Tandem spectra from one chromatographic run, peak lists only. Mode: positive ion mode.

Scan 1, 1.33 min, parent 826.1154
622.028 ... 1000, 188.070 ... 349, 623.032 ... 225, 146.058 ... 96, 205.098 ... 88, 189.073 ... 44, 622.128 ... 41, 624.025 ... 32, 540.017 ... 24, 142.066 ... 24, 205.128 ... 24, 625.033 ... 24, 653.376 ... 24, 227.083 ... 22, 267.947 ... 22, 478.021 ... 22, 622.274 ... 22, 530.097 ... 21, 125.994 ... 20, 469.570 ... 20, 533.261 ... 20

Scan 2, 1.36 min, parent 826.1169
622.028 ... 1000, 188.071 ... 361, 623.032 ... 185, 205.097 ... 130, 189.074 ... 97, 146.058 ... 38, 540.004 ... 37, 159.090 ... 30, 206.101 ... 25, 624.030 ... 23

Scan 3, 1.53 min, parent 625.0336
622.029 ... 1000, 623.031 ... 375, 540.006 ... 172, 558.017 ... 85, 477.990 ... 72, 475.992 ... 52, 393.971 ... 44, 541.009 ... 43, 413.978 ... 41, 455.987 ... 38, 415.972 ... 31, 331.955 ... 28, 351.959 ... 27, 287.947 ... 26, 333.949 ... 22, 289.945 ... 20

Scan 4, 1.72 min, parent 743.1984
383.096 ... 1000, 384.099 ... 298, 221.045 ... 110, 385.087 ... 96, 155.115 ... 72, 453.998 ... 66, 317.054 ... 63, 120.081 ... 61, 385.122 ... 61, 644.301 ... 61, 370.167 ... 59, 382.047 ... 59, 529.052 ... 59, 478.986 ... 57, 602.022 ... 57, 200.059 ... 55, 255.032 ... 55, 411.127 ... 55, 185.041 ... 50, 664.048 ... 44

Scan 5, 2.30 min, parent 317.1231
182.058 ... 1000, 194.057 ... 812, 197.080 ... 599, 183.061 ... 306, 178.062 ... 295, 204.077 ... 255, 170.057 ... 236, 179.034 ... 234, 166.063 ... 233, 167.068 ... 227, 138.065 ... 185, 163.036 ... 174, 185.083 ... 172, 263.089 ... 167, 175.078 ... 165, 181.050 ... 157, 151.078 ... 156, 191.069 ... 150, 193.051 ... 141, 192.080 ... 134, 209.078 ... 134, 221.076 ... 128, 177.054 ... 125, 219.066 ... 119, 153.057 ... 117, 181.086 ... 117, 191.048 ... 117, 235.097 ... 117, 123.043 ... 114, 248.064 ... 112, 193.078 ... 110, 139.075 ... 108, 119.083 ... 106, 205.051 ... 106, 220.073 ... 106, 135.040 ... 104

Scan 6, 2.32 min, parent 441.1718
441.173 ... 1000, 185.042 ... 234, 204.074 ... 103, 201.037 ... 102, 113.019 ... 87, 251.128 ... 86, 241.145 ... 80, 260.084 ... 80, 104.111 ... 58, 134.071 ... 53, 251.003 ... 53, 159.034 ... 52, 275.094 ... 52, 279.123 ... 52, 289.101 ... 50, 95.020 ... 49, 129.991 ... 49, 145.067 ... 47, 151.138 ... 47, 215.138 ... 47, 229.062 ... 47, 121.054 ... 46, 222.088 ... 46, 291.765 ... 46, 257.068 ... 44, 268.078 ... 44, 225.107 ... 41, 281.124 ... 40, 333.083 ... 38, 259.076 ... 37, 189.057 ... 35, 426.166 ... 35, 265.100 ... 32

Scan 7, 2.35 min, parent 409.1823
409.181 ... 1000, 278.161 ... 355, 110.072 ... 95, 276.137 ... 83, 136.061 ... 81, 255.089 ... 75, 267.115 ... 68, 219.071 ... 66, 279.159 ... 61, 243.025 ... 60, 268.127 ... 60, 147.106 ... 57, 330.205 ... 57, 175.083 ... 55, 332.398 ... 55, 267.035 ... 54, 196.072 ... 52, 280.091 ... 52, 144.112 ... 51, 251.123 ... 51, 130.086 ... 49, 148.057 ... 49, 151.042 ... 49, 159.089 ... 49, 211.058 ... 49, 228.117 ... 49, 230.140 ... 49, 359.125 ... 49, 139.032 ... 48, 175.120 ... 48, 193.130 ... 48, 204.143 ... 48, 291.129 ... 48, 137.062 ... 46, 147.138 ... 46, 193.047 ... 46

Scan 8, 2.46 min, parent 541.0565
156.011 ... 1000, 271.031 ... 581, 283.150 ... 340, 108.044 ... 186, 281.133 ... 123, 272.036 ... 115, 269.135 ... 86, 267.154 ... 80, 151.040 ... 76, 157.012 ... 66, 158.008 ... 65, 181.049 ... 58, 284.047 ... 56, 270.987 ... 49, 268.158 ... 46, 273.028 ... 45, 175.078 ... 41, 401.294 ... 37, 177.973 ... 36, 119.090 ... 35, 92.048 ... 34, 311.152 ... 34, 279.123 ... 33, 284.160 ... 32, 96.046 ... 30, 267.121 ... 30, 191.873 ... 29, 126.054 ... 27, 377.061 ... 27, 188.080 ... 27, 237.095 ... 27, 254.145 ... 27, 299.141 ... 27, 539.182 ... 27, 116.028 ... 26, 158.999 ... 26

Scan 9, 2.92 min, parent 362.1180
181.049 ... 1000, 167.070 ... 311, 161.057 ... 233, 137.059 ... 210, 189.090 ... 200, 181.087 ... 197, 107.048 ... 192, 157.066 ... 184, 155.068 ... 162, 251.071 ... 156, 140.044 ... 152, 283.099 ... 138, 255.098 ... 124, 225.092 ... 120, 236.082 ... 117, 240.112 ... 109, 223.112 ... 108, 182.054 ... 104, 121.060 ... 102, 166.062 ... 101, 283.134 ... 99, 285.114 ... 99, 132.056 ... 95, 296.104 ... 93, 213.073 ... 92, 97.064 ... 90, 165.097 ... 90, 228.069 ... 90, 204.083 ... 87, 210.071 ... 87, 313.110 ... 86, 129.069 ... 85, 197.060 ... 83, 239.067 ... 83, 254.090 ... 80, 253.089 ... 79

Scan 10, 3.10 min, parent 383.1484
249.142 ... 1000, 248.140 ... 825, 150.064 ... 338, 151.066 ... 196, 381.192 ... 194, 250.144 ... 163, 381.211 ... 161, 187.111 ... 119, 135.078 ... 106, 79.052 ... 102, 149.056 ... 98, 137.098 ... 96, 267.091 ... 96, 187.041 ... 92, 189.130 ... 92, 179.092 ... 86, 231.138 ... 86, 251.124 ... 83, 113.064 ... 81, 380.171 ... 81, 220.080 ... 79, 248.076 ... 79, 130.045 ... 77, 145.113 ... 75, 149.086 ... 75, 173.096 ... 75, 175.110 ... 75, 205.088 ... 75, 121.073 ... 73, 228.054 ... 73, 138.068 ... 71, 143.107 ... 71, 77.031 ... 69, 141.068 ... 69, 321.198 ... 69, 327.139 ... 69

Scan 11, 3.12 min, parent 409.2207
409.218 ... 1000, 407.205 ... 270, 391.210 ... 184, 393.220 ... 150, 159.117 ... 127, 99.045 ... 124, 245.072 ... 106, 257.065 ... 106, 227.061 ... 97, 119.086 ... 92, 392.208 ... 92, 147.116 ... 90, 203.077 ... 88, 229.084 ... 88, 91.054 ... 85, 158.006 ... 85, 239.089 ... 85, 113.062 ... 83, 223.056 ... 83, 135.118 ... 81, 225.134 ... 81, 264.118 ... 81, 133.094 ... 78, 144.090 ... 78, 181.094 ... 78, 290.114 ... 78, 309.171 ... 78, 349.191 ... 78, 123.006 ... 76, 135.078 ... 76, 136.119 ... 76, 137.017 ... 76, 174.099 ... 76, 189.094 ... 76, 247.151 ... 76, 259.062 ... 76

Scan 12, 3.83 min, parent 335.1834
335.182 ... 1000, 157.099 ... 105, 119.089 ... 92, 149.095 ... 88, 223.134 ... 88, 107.085 ... 83, 135.079 ... 79, 137.062 ... 79, 175.080 ... 77, 169.020 ... 75, 274.084 ... 75, 144.055 ... 71, 103.098 ... 66, 105.068 ... 66, 167.063 ... 66, 131.085 ... 64, 147.080 ... 64, 150.102 ... 64, 121.140 ... 62, 123.077 ... 62, 143.091 ... 62, 191.132 ... 62, 199.108 ... 62, 302.118 ... 62, 190.092 ... 60, 124.081 ... 58, 152.016 ... 58, 169.098 ... 58, 199.053 ... 58, 249.047 ... 58, 117.058 ... 56, 124.048 ... 56, 130.143 ... 56, 133.099 ... 56, 161.095 ... 56, 176.078 ... 56

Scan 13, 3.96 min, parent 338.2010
338.201 ... 1000, 123.081 ... 634, 136.043 ... 358, 291.163 ... 344, 91.058 ... 314, 263.125 ... 314, 202.163 ... 299, 106.908 ... 284, 107.052 ... 284, 167.070 ... 269, 181.091 ... 269, 189.086 ... 246, 83.048 ... 239, 131.085 ... 239, 135.076 ... 239, 138.024 ... 239, 158.999 ... 239, 249.128 ... 239, 105.085 ... 231, 135.057 ... 224, 191.068 ... 224, 229.171 ... 224, 146.070 ... 187, 159.079 ... 187, 305.167 ... 179, 137.062 ... 172, 196.118 ... 172, 111.082 ... 164, 319.185 ... 149

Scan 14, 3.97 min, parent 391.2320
125.094 ... 1000, 389.193 ... 835, 189.110 ... 661, 97.099 ... 546, 107.089 ... 446, 127.112 ... 430, 262.121 ... 422, 111.081 ... 364, 373.200 ... 356, 93.065 ... 339, 194.097 ... 339, 121.100 ... 331, 195.073 ... 331, 262.099 ... 331, 330.143 ... 331, 177.057 ... 322, 231.147 ... 322, 95.050 ... 314, 135.080 ... 314, 281.112 ... 314, 125.044 ... 306, 211.133 ... 306, 165.128 ... 297, 214.121 ... 297, 236.032 ... 297, 268.130 ... 297, 355.210 ... 297, 97.991 ... 289, 131.088 ... 289, 167.120 ... 289, 327.179 ... 289, 121.030 ... 281, 125.062 ... 281, 148.125 ... 281, 213.110 ... 281, 227.120 ... 281

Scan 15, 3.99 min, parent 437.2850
437.287 ... 1000, 435.270 ... 550, 435.237 ... 367, 419.277 ... 196, 321.176 ... 97, 211.092 ... 94, 391.209 ... 89, 109.097 ... 86, 131.044 ... 86, 420.265 ... 86, 418.267 ... 83, 251.137 ... 77, 169.104 ... 74, 181.051 ... 72, 163.075 ... 71, 417.194 ... 71, 211.143 ... 67, 379.206 ... 66, 417.231 ... 66, 177.085 ... 64, 239.144 ... 64, 121.035 ... 63, 190.134 ... 61, 291.196 ... 61, 126.064 ... 60, 131.087 ... 60, 135.078 ... 60, 337.193 ... 58, 111.047 ... 56, 149.102 ... 56, 271.127 ... 56, 133.100 ... 55, 174.105 ... 55, 213.117 ... 55, 217.145 ... 55, 225.112 ... 55

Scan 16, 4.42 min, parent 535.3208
535.321 ... 1000, 533.309 ... 418, 393.219 ... 139, 479.295 ... 139, 137.094 ... 128, 294.178 ... 112, 309.163 ... 108, 245.141 ... 106, 515.261 ... 105, 381.175 ... 103, 377.193 ... 101, 290.152 ... 99, 349.163 ... 94, 221.112 ... 92, 251.129 ... 90, 361.233 ... 88, 503.288 ... 88, 195.102 ... 86, 419.238 ... 83, 409.143 ... 79, 268.143 ... 73, 277.094 ... 73, 323.181 ... 73, 269.998 ... 72, 275.124 ... 72, 277.140 ... 72, 137.058 ... 70, 345.167 ... 68, 477.266 ... 68, 517.294 ... 68, 149.094 ... 66, 191.072 ... 66, 191.109 ... 66, 308.195 ... 66, 371.191 ... 66, 403.263 ... 66

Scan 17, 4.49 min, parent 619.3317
540.007 ... 1000, 477.991 ... 471, 558.014 ... 449, 619.332 ... 392, 475.994 ... 364, 455.987 ... 279, 393.970 ... 252, 415.971 ... 236, 331.954 ... 191, 289.943 ... 147, 413.976 ... 136, 351.962 ... 132, 494.001 ... 116, 291.940 ... 115, 541.011 ... 109, 457.983 ... 96, 290.928 ... 92, 292.930 ... 84, 311.947 ... 78, 333.949 ... 78, 287.949 ... 73, 395.967 ... 72, 204.975 ... 68, 125.991 ... 65, 329.961 ... 64, 352.942 ... 63, 391.976 ... 63, 602.029 ... 60, 248.979 ... 59, 457.275 ... 58, 617.350 ... 58, 274.931 ... 54, 354.939 ... 53, 269.997 ... 50, 285.952 ... 50, 307.953 ... 48

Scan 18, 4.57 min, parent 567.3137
565.370 ... 1000, 251.124 ... 273, 564.359 ... 212, 567.320 ... 189, 179.108 ... 182, 293.131 ... 151, 99.042 ... 147, 351.177 ... 130, 208.108 ... 117, 109.098 ... 112, 307.189 ... 103, 137.097 ... 96, 149.154 ... 96, 294.145 ... 96, 469.247 ... 96, 279.157 ... 93, 293.226 ... 93, 358.212 ... 93, 465.248 ... 91, 564.325 ... 91, 181.119 ... 89, 211.078 ... 89, 309.171 ... 89, 194.125 ... 86, 223.100 ... 86, 403.243 ... 86, 449.199 ... 86, 207.224 ... 84, 178.057 ... 82, 245.135 ... 82, 299.238 ... 82, 507.323 ... 82, 161.097 ... 79, 261.190 ... 79, 296.135 ... 79, 353.206 ... 79

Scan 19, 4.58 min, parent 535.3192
535.324 ... 1000, 533.307 ... 296, 477.279 ... 215, 393.223 ... 156, 227.133 ... 149, 419.243 ... 147, 213.114 ... 143, 515.285 ... 140, 435.274 ... 131, 193.119 ... 120, 111.076 ... 115, 209.155 ... 109, 117.068 ... 106, 309.123 ... 102, 335.148 ... 102, 361.245 ... 102, 119.084 ... 97, 207.138 ... 97, 325.172 ... 97, 417.222 ... 97, 101.060 ... 95, 213.169 ... 95, 333.169 ... 95, 127.074 ... 93, 285.089 ... 91, 227.089 ... 88, 83.085 ... 86, 249.156 ... 86, 310.135 ... 86, 340.220 ... 86, 436.284 ... 86, 475.265 ... 86, 167.071 ... 84, 171.110 ... 84, 333.123 ... 84, 179.094 ... 81

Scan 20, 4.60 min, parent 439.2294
439.226 ... 1000, 153.091 ... 233, 437.260 ... 186, 211.094 ... 184, 267.124 ... 184, 436.275 ... 174, 209.118 ... 151, 155.106 ... 129, 145.096 ... 124, 173.138 ... 114, 125.094 ... 102, 195.128 ... 99, 246.142 ... 99, 109.101 ... 97, 123.041 ... 97, 139.113 ... 94, 161.097 ... 94, 163.044 ... 94, 151.104 ... 92, 229.147 ... 92, 259.144 ... 92, 313.172 ... 92, 425.253 ... 92, 144.083 ... 89, 149.064 ... 89, 258.145 ... 89, 231.097 ... 87, 130.073 ... 84, 296.163 ... 84, 297.171 ... 84, 247.137 ... 82, 402.120 ... 82, 93.093 ... 79, 131.079 ... 79, 159.114 ... 79, 177.049 ... 79

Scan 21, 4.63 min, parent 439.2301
439.229 ... 1000, 436.276 ... 329, 251.124 ... 169, 211.095 ... 135, 189.122 ... 129, 437.266 ... 129, 145.101 ... 127, 137.098 ... 99, 211.150 ... 97, 197.094 ... 95, 227.055 ... 89, 110.035 ... 84, 155.108 ... 82, 220.071 ... 80, 253.165 ... 78, 150.099 ... 76, 257.199 ... 76, 275.038 ... 74, 279.109 ... 74, 291.116 ... 74, 108.047 ... 72, 135.071 ... 72, 218.113 ... 72, 225.077 ... 72, 282.131 ... 72, 317.093 ... 72, 365.173 ... 72, 111.078 ... 70, 149.101 ... 70, 183.110 ... 70, 189.086 ... 70, 249.161 ... 70, 181.087 ... 68, 191.099 ... 68, 249.114 ... 68, 100.948 ... 65

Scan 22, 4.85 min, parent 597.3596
597.362 ... 1000, 353.228 ... 331, 409.256 ... 247, 595.343 ... 232, 211.092 ... 190, 184.075 ... 161, 351.207 ... 138, 410.271 ... 134, 179.111 ... 115, 185.108 ... 115, 237.147 ... 100, 353.183 ... 100, 249.157 ... 98, 395.202 ... 92, 189.115 ... 90, 137.092 ... 86, 267.121 ... 86, 268.127 ... 86, 354.231 ... 86, 139.034 ... 84, 301.063 ... 84, 479.263 ... 84, 239.092 ... 82, 251.131 ... 82, 171.116 ... 79, 172.105 ... 79, 181.081 ... 79, 198.077 ... 79, 439.228 ... 79, 263.098 ... 77, 578.251 ... 77, 227.126 ... 75, 388.237 ... 75, 407.242 ... 73, 125.097 ... 71, 183.032 ... 71

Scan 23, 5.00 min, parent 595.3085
595.308 ... 1000, 209.077 ... 257, 593.330 ... 211, 409.219 ... 199, 227.125 ... 127, 407.204 ... 125, 436.200 ... 118, 593.400 ... 99, 207.064 ... 87, 423.199 ... 87, 435.202 ... 87, 209.125 ... 76, 592.373 ... 71, 211.092 ... 70, 406.219 ... 69, 410.215 ... 68, 95.087 ... 66, 137.095 ... 66, 211.121 ... 64, 419.217 ... 62, 125.096 ... 61, 225.112 ... 61, 592.323 ... 60, 275.101 ... 53, 309.169 ... 53, 377.224 ... 53, 521.254 ... 53, 123.078 ... 52, 141.093 ... 52, 189.051 ... 51, 389.239 ... 51, 143.103 ... 50, 251.145 ... 50, 265.104 ... 50, 391.206 ... 50, 409.182 ... 50

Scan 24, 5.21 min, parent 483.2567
483.256 ... 1000, 157.102 ... 147, 246.136 ... 129, 481.314 ... 127, 149.130 ... 116, 297.158 ... 113, 161.130 ... 109, 165.052 ... 104, 140.112 ... 100, 253.156 ... 98, 125.095 ... 91, 203.132 ... 91, 215.104 ... 88, 177.093 ... 86, 403.204 ... 86, 429.264 ... 86, 123.081 ... 84, 99.042 ... 82, 151.067 ... 82, 185.136 ... 82, 289.186 ... 82, 165.090 ... 79, 267.074 ... 79, 295.153 ... 79, 91.068 ... 77, 95.075 ... 77, 107.082 ... 77, 143.112 ... 77, 187.065 ... 77, 197.044 ... 77, 239.126 ... 75, 261.157 ... 75, 391.210 ... 75, 433.288 ... 75, 435.180 ... 75, 164.081 ... 73

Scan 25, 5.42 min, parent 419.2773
419.275 ... 1000, 402.270 ... 164, 151.072 ... 126, 417.261 ... 116, 107.054 ... 108, 283.082 ... 108, 79.052 ... 98, 219.145 ... 98, 315.913 ... 98, 139.077 ... 93, 319.883 ... 93, 109.064 ... 91, 138.062 ... 91, 191.106 ... 91, 235.109 ... 91, 401.257 ... 91, 125.092 ... 88, 167.097 ... 88, 367.212 ... 88, 161.062 ... 86, 171.103 ... 86, 221.065 ... 86, 109.101 ... 83, 189.130 ... 83, 251.130 ... 83, 148.113 ... 81, 317.193 ... 81, 393.190 ... 81, 149.132 ... 78, 175.077 ... 78, 247.093 ... 78, 361.239 ... 78, 148.081 ... 76, 251.094 ... 76, 256.089 ... 76, 358.246 ... 76

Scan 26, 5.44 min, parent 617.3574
540.004 ... 1000, 617.367 ... 923, 227.127 ... 835, 475.995 ... 526, 558.014 ... 510, 455.983 ... 433, 615.339 ... 402, 397.214 ... 381, 477.992 ... 345, 189.113 ... 320, 393.974 ... 304, 197.134 ... 299, 281.145 ... 294, 125.095 ... 289, 139.072 ... 289, 153.089 ... 278, 135.083 ... 273, 352.940 ... 263, 415.235 ... 253, 457.247 ... 242, 126.088 ... 237, 97.072 ... 227, 137.085 ... 222, 205.132 ... 217, 299.149 ... 217, 300.193 ... 217, 362.241 ... 217, 187.938 ... 211, 460.266 ... 211, 165.085 ... 206, 207.100 ... 206, 252.931 ... 206, 347.183 ... 206, 248.099 ... 196, 291.182 ... 196, 337.164 ... 196

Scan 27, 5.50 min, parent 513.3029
511.336 ... 1000, 467.259 ... 589, 468.262 ... 183, 109.064 ... 176, 315.199 ... 160, 282.148 ... 137, 207.137 ... 129, 261.184 ... 129, 179.106 ... 111, 365.668 ... 109, 119.084 ... 106, 177.090 ... 106, 99.040 ... 101, 355.172 ... 98, 513.297 ... 98, 191.140 ... 96, 206.159 ... 96, 253.178 ... 96, 255.159 ... 96, 510.314 ... 96, 123.096 ... 88, 144.071 ... 88, 325.226 ... 88, 135.117 ... 85, 163.072 ... 85, 210.118 ... 85, 210.997 ... 85, 307.179 ... 85, 442.259 ... 85, 105.066 ... 83, 109.094 ... 83, 175.157 ... 83, 275.094 ... 83, 511.229 ... 83, 79.059 ... 80, 125.095 ... 80

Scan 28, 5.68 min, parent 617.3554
540.005 ... 1000, 415.965 ... 750, 615.352 ... 593, 125.099 ... 537, 477.986 ... 537, 456.000 ... 481, 313.225 ... 472, 415.230 ... 463, 381.239 ... 426, 109.101 ... 417, 393.229 ... 407, 189.114 ... 398, 272.928 ... 389, 476.006 ... 389, 216.145 ... 370, 357.210 ... 370, 251.157 ... 361, 153.091 ... 352, 105.072 ... 343, 139.072 ... 343, 247.131 ... 343, 282.278 ... 343, 135.122 ... 333, 203.105 ... 324, 245.944 ... 324, 294.178 ... 324, 365.980 ... 324, 397.198 ... 324, 146.101 ... 315, 190.142 ... 315, 459.248 ... 315, 63.935 ... 306, 272.133 ... 306, 275.201 ... 306, 398.224 ... 306, 449.250 ... 306

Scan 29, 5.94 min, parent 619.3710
540.006 ... 1000, 558.019 ... 393, 475.992 ... 297, 477.992 ... 296, 413.977 ... 179, 455.987 ... 171, 393.971 ... 166, 289.942 ... 126, 331.952 ... 124, 541.007 ... 97, 311.950 ... 92, 415.971 ... 88, 290.927 ... 85, 617.429 ... 80, 125.991 ... 72, 457.986 ... 67, 336.954 ... 61, 373.964 ... 59, 349.962 ... 59, 248.980 ... 58, 351.962 ... 57, 269.935 ... 56, 332.944 ... 50, 287.952 ... 50, 411.987 ... 49, 433.981 ... 48, 227.123 ... 44, 392.037 ... 44, 189.111 ... 42, 337.275 ... 42, 185.950 ... 42, 395.965 ... 41, 291.939 ... 39, 354.938 ... 39, 292.920 ... 39, 478.984 ... 39

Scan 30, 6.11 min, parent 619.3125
540.006 ... 1000, 477.988 ... 398, 558.014 ... 338, 475.993 ... 244, 455.987 ... 238, 413.978 ... 198, 393.972 ... 190, 619.310 ... 175, 351.959 ... 125, 331.955 ... 118, 457.991 ... 117, 274.936 ... 105, 371.971 ... 96, 289.945 ... 95, 415.973 ... 91, 559.015 ... 86, 391.972 ... 81, 416.964 ... 78, 395.965 ... 75, 541.005 ... 71, 311.946 ... 70, 349.963 ... 67, 353.957 ... 64, 478.978 ... 62, 285.952 ... 62, 496.003 ... 60, 224.985 ... 57, 265.941 ... 56, 291.936 ... 54, 476.990 ... 51, 186.963 ... 50, 287.950 ... 50, 520.001 ... 50, 396.950 ... 47, 373.961 ... 46, 269.939 ... 45

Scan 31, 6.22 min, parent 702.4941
227.201 ... 1000, 228.207 ... 159, 249.157 ... 102, 437.324 ... 86, 179.071 ... 82, 334.190 ... 80, 123.118 ... 78, 394.031 ... 78, 172.100 ... 72, 264.134 ... 72, 335.176 ... 72, 399.227 ... 72, 177.110 ... 68, 101.094 ... 67, 109.076 ... 67, 247.159 ... 67, 383.173 ... 67, 221.139 ... 65, 537.358 ... 65, 307.154 ... 63, 368.209 ... 63, 453.235 ... 63, 466.293 ... 63, 650.468 ... 63, 151.006 ... 61, 228.135 ... 61, 265.183 ... 61, 375.150 ... 61, 527.286 ... 61, 130.962 ... 59, 189.114 ... 59, 255.181 ... 59, 329.211 ... 59, 384.273 ... 59, 400.194 ... 59, 585.273 ... 59

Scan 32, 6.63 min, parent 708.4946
708.494 ... 1000, 227.132 ... 54, 165.093 ... 45, 430.916 ... 44, 215.133 ... 41, 413.202 ... 38, 363.125 ... 36, 379.258 ... 36, 189.108 ... 35, 369.273 ... 35, 484.261 ... 35, 663.385 ... 35, 706.477 ... 33, 359.183 ... 25, 706.098 ... 24

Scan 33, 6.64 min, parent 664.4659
664.468 ... 1000, 89.061 ... 57, 660.932 ... 51, 156.069 ... 50, 143.103 ... 46, 131.095 ... 44, 196.033 ... 43, 213.163 ... 42, 187.073 ... 38, 450.285 ... 38, 513.395 ... 38, 458.226 ... 37, 622.033 ... 37, 662.423 ... 37, 227.129 ... 33

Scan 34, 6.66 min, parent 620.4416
540.006 ... 1000, 620.442 ... 546, 558.017 ... 416, 477.991 ... 380, 393.971 ... 329, 475.994 ... 287, 455.987 ... 244, 413.976 ... 156, 415.969 ... 149, 331.953 ... 132, 329.961 ... 113, 541.007 ... 99, 457.983 ... 88, 353.956 ... 87, 269.938 ... 81, 289.940 ... 81, 416.953 ... 66, 291.937 ... 64, 123.994 ... 61, 395.972 ... 60, 125.989 ... 58, 287.947 ... 57, 292.924 ... 56, 288.996 ... 56, 478.994 ... 52, 602.023 ... 52, 371.961 ... 50, 414.973 ... 50, 559.029 ... 50, 351.962 ... 50, 334.937 ... 48, 204.971 ... 45, 288.934 ... 45, 391.976 ... 45, 247.929 ... 43, 476.999 ... 43

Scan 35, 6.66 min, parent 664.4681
664.469 ... 1000, 475.248 ... 82, 217.107 ... 68, 149.094 ... 63, 429.235 ... 63, 537.395 ... 63, 619.449 ... 58, 137.099 ... 56, 184.073 ... 55, 131.088 ... 53, 223.125 ... 53, 503.257 ... 53, 215.119 ... 52, 387.842 ... 52, 442.057 ... 52, 89.059 ... 50, 540.321 ... 50, 558.036 ... 50, 121.100 ... 48, 325.115 ... 48, 617.354 ... 47, 228.125 ... 43, 227.130 ... 40, 349.190 ... 37

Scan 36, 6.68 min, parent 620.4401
540.008 ... 1000, 620.443 ... 487, 558.019 ... 353, 477.988 ... 338, 475.994 ... 314, 393.971 ... 241, 415.974 ... 197, 455.989 ... 194, 413.978 ... 176, 541.003 ... 112, 351.960 ... 98, 289.942 ... 96, 331.953 ... 90, 125.990 ... 85, 478.989 ... 83, 329.956 ... 81, 373.966 ... 78, 291.939 ... 77, 333.952 ... 76, 395.965 ... 75, 274.933 ... 70, 559.016 ... 67, 496.000 ... 64, 414.958 ... 63, 457.984 ... 60, 290.929 ... 59, 292.916 ... 50, 416.952 ... 49, 309.954 ... 45, 311.002 ... 44, 311.952 ... 44, 247.935 ... 40, 354.940 ... 40, 371.970 ... 40, 245.932 ... 39, 411.981 ... 39

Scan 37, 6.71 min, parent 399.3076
399.306 ... 1000, 233.977 ... 76, 149.079 ... 74, 144.052 ... 72, 255.134 ... 72, 123.116 ... 70, 235.087 ... 68, 109.068 ... 63, 168.079 ... 63

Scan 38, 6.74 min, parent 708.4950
708.494 ... 1000, 228.129 ... 110, 177.094 ... 105, 109.103 ... 100, 471.030 ... 95, 184.078 ... 92, 379.316 ... 84, 160.128 ... 82, 203.191 ... 82, 263.969 ... 79, 190.117 ... 77, 437.201 ... 77, 454.338 ... 77, 673.423 ... 69, 705.413 ... 54, 706.387 ... 54, 706.332 ... 51

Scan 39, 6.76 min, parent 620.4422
540.007 ... 1000, 558.016 ... 432, 477.988 ... 431, 620.440 ... 379, 393.971 ... 357, 475.996 ... 321, 331.954 ... 177, 415.974 ... 167, 351.962 ... 163, 541.010 ... 144, 455.990 ... 130, 413.975 ... 116, 457.986 ... 109, 287.950 ... 107, 291.940 ... 97, 292.924 ... 84, 373.961 ... 83, 353.958 ... 82, 352.940 ... 77, 274.936 ... 73, 354.946 ... 73, 290.926 ... 68, 333.949 ... 68, 204.977 ... 63, 289.945 ... 62, 559.018 ... 61, 269.941 ... 59, 329.962 ... 58, 168.004 ... 57, 248.981 ... 53, 411.980 ... 53, 495.996 ... 53, 206.973 ... 51, 391.972 ... 51, 267.941 ... 50, 309.954 ... 50

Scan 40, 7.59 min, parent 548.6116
548.611 ... 1000, 298.346 ... 200, 546.604 ... 156, 299.346 ... 87, 87.046 ... 85, 123.112 ... 83, 193.191 ... 83, 450.889 ... 83, 396.014 ... 71, 530.350 ... 71, 546.474 ... 59, 331.207 ... 47

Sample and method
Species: Homo sapiens
Acquired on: maXis
Treatment: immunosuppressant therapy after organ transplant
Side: Right
Time: clinic visit
Extract: methanol 100%
Clinical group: transplant recipients, chronic illness
Material: face skin swab
Method: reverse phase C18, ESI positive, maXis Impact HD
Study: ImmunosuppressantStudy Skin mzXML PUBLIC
